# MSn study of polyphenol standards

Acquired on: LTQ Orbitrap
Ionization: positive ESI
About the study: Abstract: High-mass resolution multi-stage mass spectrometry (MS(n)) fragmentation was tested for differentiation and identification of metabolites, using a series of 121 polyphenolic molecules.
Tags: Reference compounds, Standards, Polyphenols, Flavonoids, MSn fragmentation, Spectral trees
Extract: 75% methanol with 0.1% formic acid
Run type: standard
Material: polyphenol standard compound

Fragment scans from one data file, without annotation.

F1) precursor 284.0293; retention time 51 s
229.0476 | 29.7; 256.0345 | 90.3; 257.0423 | 100.0

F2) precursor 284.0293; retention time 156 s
229.0476 | 29.6; 256.0344 | 98.4; 257.0422 | 100.0

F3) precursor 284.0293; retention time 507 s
229.0475 | 29.5; 256.0344 | 88.2; 257.0421 | 100.0

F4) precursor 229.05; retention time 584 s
161.0581 | 3.7; 173.0580 | 8.1; 183.0422 | 8.1; 187.0372 | 17.6; 200.0462 | 3.4; 201.0529 | 100.0; 211.0377 | 3.2; 229.0479 | 18.8

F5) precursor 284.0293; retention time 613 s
229.0475 | 29.2; 256.0344 | 95.1; 257.0421 | 100.0
